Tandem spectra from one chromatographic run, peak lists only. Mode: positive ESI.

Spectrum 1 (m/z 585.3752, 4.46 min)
strong (>30%): 585.372
medium (5-30%): 583.255 122.067 299.136 154.114 117.089 159.142 521.340 286.126 297.126 529.051 196.117 505.817 582.894 583.366 147.109 381.885 550.330 561.354 380.958 567.385 438.824

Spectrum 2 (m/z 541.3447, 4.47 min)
strong (>30%): 541.345
medium (5-30%): 168.105 501.145 539.333 89.064 152.147 165.100 205.147 221.129 350.795 241.787 308.148 367.193 159.145 193.112 295.226 386.202 397.367 163.122 391.169 506.103
weak (<5%): 371.010

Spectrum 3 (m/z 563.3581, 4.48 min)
strong (>30%): 563.358
medium (5-30%): 282.278 228.894 463.216 560.351 89.058 147.102 362.969 82.033 119.087 463.272 133.085 313.169 501.155 146.128 111.041 246.968 391.866 542.871 161.124 504.770 527.329

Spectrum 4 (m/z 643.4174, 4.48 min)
strong (>30%): 643.412
medium (5-30%): 165.102 103.074 587.995 341.307 360.080 287.994 87.041 172.107 286.995 579.487 640.343 463.223 83.085 281.207 511.814 598.293 292.237 336.145 458.239 608.397 611.340

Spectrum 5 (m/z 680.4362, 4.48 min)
strong (>30%): 177.115 167.126 311.262 456.269 463.164 319.246 375.329 105.086 134.088 434.989 230.153 361.263 368.233 371.158 381.283 147.102 247.196 677.947 274.095 589.033 179.108 609.279

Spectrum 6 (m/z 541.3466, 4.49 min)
strong (>30%): 541.348
medium (5-30%): 266.183 89.058 503.362 539.265 303.193 282.930 293.212 336.945 385.225 214.870 328.151 406.958 434.873 539.683 129.089 380.230 522.290 82.036 538.988 159.150 305.696

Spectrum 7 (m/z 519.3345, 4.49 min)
strong (>30%): 519.331
medium (5-30%): 335.224 115.111 87.043 395.668 516.315 103.072 317.040 104.069 517.321 367.204 391.980 96.920 241.165 337.271 432.013 474.790 501.249 463.898 249.173 303.159 403.227

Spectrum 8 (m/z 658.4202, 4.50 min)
strong (>30%): 658.417
medium (5-30%): 146.093 201.127 580.836 557.051 283.184 312.223 596.083 423.316 165.104 219.114 371.245 87.043 207.163 117.092 255.212 568.591 623.082 647.154 463.897 343.209 548.242

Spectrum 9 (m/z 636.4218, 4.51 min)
strong (>30%): 189.153 247.155 535.343 634.442 632.391 431.144 518.976 147.104 595.289 159.135 383.254 526.798 419.147 513.710 117.055 562.503 222.048 223.150 506.840 177.110 405.240 500.164

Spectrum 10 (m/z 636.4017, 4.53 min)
strong (>30%): 636.404
medium (5-30%): 133.087 186.129 214.184 536.210 161.116 193.137 622.295 173.109 215.147 276.176 82.943 147.100 268.113 103.068 264.185 395.266
weak (<5%): 85.067 515.176 595.309 159.142 561.296

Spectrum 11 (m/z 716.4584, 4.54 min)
strong (>30%): 716.458
medium (5-30%): 154.111 180.108 186.125 489.298 435.131 658.982 203.167 548.085 223.120 209.137 306.854 669.063 629.321 147.108 649.146 714.144 359.814 489.898 517.273 552.036 674.072

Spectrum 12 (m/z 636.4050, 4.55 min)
strong (>30%): 636.407
medium (5-30%): 330.153 373.218 142.945 200.095 216.145 532.729 634.771 416.250 223.148
weak (<5%): 101.053 180.029 579.208 598.880 115.075 135.117 145.123 293.196 380.135 425.284 120.083 396.050

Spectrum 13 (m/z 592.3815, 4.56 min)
strong (>30%): 592.381
medium (5-30%): 147.103 101.094 535.285 186.122 589.034 129.092
weak (<5%): 400.896 209.117 159.143 299.135 389.106 501.205 526.351 589.376 244.142 558.121 163.987 245.176 275.131 574.997 556.282

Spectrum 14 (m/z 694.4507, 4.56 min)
strong (>30%): 694.441
medium (5-30%): 258.163 246.120 413.161 303.701 117.052 679.254 101.046 231.003 565.989 612.174 626.293 659.285 292.206 367.136 401.258 585.510 622.030 635.159 641.175 521.170 692.479

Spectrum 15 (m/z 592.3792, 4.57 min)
strong (>30%): 592.377
medium (5-30%): 131.114 589.307 266.182 345.190 387.195 589.399 101.059 575.348 475.311 151.077 179.142 189.150 352.101 424.820 509.038 339.725 544.152 337.216 589.616 201.124 359.208

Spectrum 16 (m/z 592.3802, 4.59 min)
strong (>30%): 592.381
medium (5-30%): 303.181 85.063 530.850 103.074 161.116 145.123 590.307 365.210 589.016 589.307 218.157 159.102 89.061 235.171 570.906 553.134 589.901 159.140
weak (<5%): 301.164 425.224 101.099

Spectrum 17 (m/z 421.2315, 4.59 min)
strong (>30%): 419.189 80.946 321.145
medium (5-30%): 221.082 230.841 341.265 146.980 359.213 249.257 341.221 359.239 378.191 185.890 345.161 221.019 355.125 382.859 269.162 367.283 385.135 237.088 277.217

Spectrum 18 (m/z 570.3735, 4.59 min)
strong (>30%): 570.372
medium (5-30%): 133.086 548.344 431.326 506.870 568.354 97.063 437.105 543.994 155.095 273.188 554.331 567.898 147.100 296.064 148.103 296.013 164.923 498.874 161.121 212.966 498.389

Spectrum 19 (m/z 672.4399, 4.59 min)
strong (>30%): 672.437
medium (5-30%): 655.493 191.133 636.428 80.950 87.081 419.178 148.106 389.177 519.670 650.727 523.306 592.144 637.403 487.306 547.340 634.239 633.027 259.171 435.863 524.802 578.340

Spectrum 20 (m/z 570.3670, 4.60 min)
strong (>30%): 570.366
medium (5-30%): 559.888 317.216 568.008 186.125 221.088 87.042 258.850 434.903 164.011 203.018 303.130 161.084 345.213 442.709 508.156 533.832 402.943 469.229
weak (<5%): 533.370 341.272 364.916

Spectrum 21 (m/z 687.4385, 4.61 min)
strong (>30%): 687.439
medium (5-30%): 684.996 355.656 630.374 300.240 505.692 663.247 388.257 148.107 446.868 684.934 223.143 259.171 305.242 684.428 216.950 209.141 451.086 621.388 651.381 602.035 684.780

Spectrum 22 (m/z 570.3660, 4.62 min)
strong (>30%): 570.366
medium (5-30%): 447.267 489.265 289.053
weak (<5%): 81.027 254.826 89.060 273.184 295.206 378.703 177.109 349.262 456.252 534.980 158.968 311.221 274.181 275.155 281.243 513.198 296.069 387.322

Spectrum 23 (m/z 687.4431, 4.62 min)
strong (>30%): 687.438
medium (5-30%): 103.075 322.177 216.864 315.874 517.345 683.904 164.113 522.553 685.426 685.474 191.128 650.894 390.963 424.846 247.089 333.230 684.952 329.204 487.339 438.210 532.308

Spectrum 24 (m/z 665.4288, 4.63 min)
strong (>30%): 665.426
medium (5-30%): 662.948 89.060 663.463
weak (<5%): 165.110 303.695 485.364 654.944 589.781 633.137 115.107 295.225 85.064 234.008 489.319 631.879 159.137 628.872 233.177 251.178 360.762 172.107

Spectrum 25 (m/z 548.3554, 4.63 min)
strong (>30%): 548.356
medium (5-30%): 545.341 103.074 381.187 417.229 191.129 529.745 519.302 546.346 204.985 183.129 159.082 159.134 393.203 164.997 504.115 546.263 546.379 185.069 204.173 249.152 316.966

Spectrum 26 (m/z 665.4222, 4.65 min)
strong (>30%): 665.428
medium (5-30%): 663.445 209.125 244.179 662.941 622.033 89.057 203.167 636.036 149.113 87.077 570.381 144.000 237.164 553.702 460.243 579.233
weak (<5%): 249.177 254.959 361.282 310.136 317.257

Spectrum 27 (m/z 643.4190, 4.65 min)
strong (>30%): 643.412
medium (5-30%): 581.242 148.036 597.723 289.173 605.326 148.107 308.956 133.087 641.445 161.122 216.134 557.944 352.796 443.200 454.378 613.888 599.255 599.889 346.232 422.217 606.313

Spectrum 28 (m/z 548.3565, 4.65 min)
strong (>30%): 548.353 545.351
medium (5-30%): 545.398 277.233 343.209 399.287 170.032 381.279 472.354 126.021 531.300 297.195 377.252 477.287 302.212 241.152 356.912 464.938 514.264 529.362 309.070 534.389

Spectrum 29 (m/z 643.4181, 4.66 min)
strong (>30%): 643.416
medium (5-30%): 640.394 101.095 191.127 87.041 503.259 136.082 640.933 641.374 133.087 189.143 259.149 242.165 350.855 193.130 281.185 641.462 101.061 502.723 591.359 411.132 251.165

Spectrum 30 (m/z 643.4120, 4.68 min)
strong (>30%): 643.415
medium (5-30%): 103.077 319.102 165.104 351.161 570.276 219.157 89.059 87.082 441.227 624.336 465.313 203.169 543.282 545.995 581.257 133.081 369.160 598.415 301.143 343.189 319.183

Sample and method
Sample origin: Homo sapiens
MS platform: maXis
Project: DrugMetabolism
Repository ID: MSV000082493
